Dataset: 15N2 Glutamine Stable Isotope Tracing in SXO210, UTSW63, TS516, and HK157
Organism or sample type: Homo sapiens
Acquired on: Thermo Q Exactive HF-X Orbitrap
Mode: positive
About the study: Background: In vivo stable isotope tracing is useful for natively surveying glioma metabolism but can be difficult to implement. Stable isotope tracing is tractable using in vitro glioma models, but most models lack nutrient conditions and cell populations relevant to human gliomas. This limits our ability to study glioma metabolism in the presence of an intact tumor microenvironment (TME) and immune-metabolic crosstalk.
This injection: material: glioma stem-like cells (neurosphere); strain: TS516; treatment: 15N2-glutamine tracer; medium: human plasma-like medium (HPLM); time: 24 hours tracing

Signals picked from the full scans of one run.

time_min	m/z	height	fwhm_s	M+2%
2.50	705.586	3.8e4	22	-
2.50	216.979	3.0e4	26	-
2.50	744.491	2.7e4	27	-
2.50	208.020	2.5e4	20	-
2.52	393.318	2.9e4	22	-
2.52	809.584	2.8e4	19	-
2.54	393.188	5.3e4	35	-
2.54	360.273	3.5e4	32	-
2.54	178.986	3.0e4	75	-
2.56	393.185	4.0e4	34	-
2.56	107.085	3.8e4	34	-
2.56	729.559	3.4e4	28	-
2.56	212.100	3.2e4	42	-
2.56	262.936	2.9e4	11	-
2.58	148.096	1.2e5	14	-
2.58	147.076	3.6e4	15	-
2.58	227.211	2.8e4	48	-
2.58	178.035	2.6e4	20	-
2.58	747.570	2.4e4	12	-
2.58	212.037	2.3e4	25	-
2.58	144.065	2.3e4	19	-
2.58	202.216	2.1e4	14	-
2.60	170.128	3.2e5	85	-
2.60	207.017	2.7e5	151	-
2.60	144.982	1.7e5	13	-
2.60	141.983	2.7e4	9	-
2.62	146.980	7.2e4	14	-
2.62	127.050	6.5e4	27	-
2.64	137.045	3.0e4	30	-
2.64	304.398	2.9e4	19	-
2.64	240.882	2.8e4	46	-
2.64	304.203	2.7e4	19	-
2.64	246.242	2.4e4	11	-
2.66	222.083	2.6e4	39	-
2.68	286.309	4.8e4	69	-
2.68	140.107	3.4e4	69	-
2.68	119.126	2.5e4	15	-
2.68	482.404	2.3e4	13	-
2.70	131.117	3.5e4	33	-
2.70	209.988	2.4e4	61	-
2.74	111.055	8.4e4	128	-
2.74	73.039	4.0e4	64	-
2.74	757.554	2.7e4	33	-
2.74	193.133	2.6e4	19	-
2.74	216.941	2.4e4	22	-
2.74	631.564	2.2e4	11	-
2.74	262.863	2.1e4	13	-
2.76	118.061	1.7e5	66	-
2.76	223.117	5.5e4	12	-
2.76	198.148	4.1e4	29	-
2.76	259.128	3.8e4	8	-
2.76	248.035	3.4e4	40	-
2.76	235.118	3.2e4	25	-
2.76	139.123	3.1e4	39	-
2.76	277.190	2.9e4	44	-
2.76	393.318	2.7e4	27	-
2.76	811.600	2.3e4	13	-
2.76	319.135	2.2e4	11	-
2.77	448.116	2.7e4	19	-
2.77	156.138	2.2e4	16	-
2.79	94.065	3.6e4	9	-
2.79	235.080	2.8e4	51	-
2.79	172.975	2.8e4	33	-
2.79	167.154	2.5e4	68	-
2.79	272.258	2.3e4	7	-
2.81	383.216	3.0e4	21	-
2.81	212.152	2.4e4	18	-
2.81	725.529	2.2e4	12	-
2.81	268.103	2.1e4	14	-
2.83	228.268	3.0e4	74	-
2.83	254.222	2.3e4	16	-
2.85	261.073	4.3e4	23	-
2.85	230.988	2.3e4	62	-
2.85	139.049	2.3e4	30	-
2.87	101.071	1.5e5	136	-
2.87	245.099	1.3e5	16	-
2.87	273.973	8.1e4	144	-
2.87	385.089	4.2e4	64	-
2.87	117.065	3.2e4	22	-
2.87	730.570	2.5e4	22	-
2.87	192.138	2.4e4	15	-
2.87	155.081	2.1e4	28	-
2.89	168.065	1.5e5	16	-
2.89	150.055	6.8e4	13	-
2.89	124.075	2.8e4	30	-
2.89	89.115	2.7e4	94	-
2.89	170.040	2.6e4	11	-
2.89	232.953	2.6e4	23	-
2.89	678.504	2.6e4	39	-
2.91	152.070	3.2e5	14	-
2.91	246.242	2.7e4	9	-
2.91	114.893	2.5e4	32	-
2.91	393.028	2.3e4	40	-
2.93	134.081	1.3e5	15	-
2.93	72.044	2.8e4	54	-
2.93	154.122	2.3e4	41	-
2.95	134.060	8.2e4	19	-
2.95	242.077	5.6e4	82	-
2.95	295.104	5.3e4	27	-
2.95	127.061	4.2e4	39	-
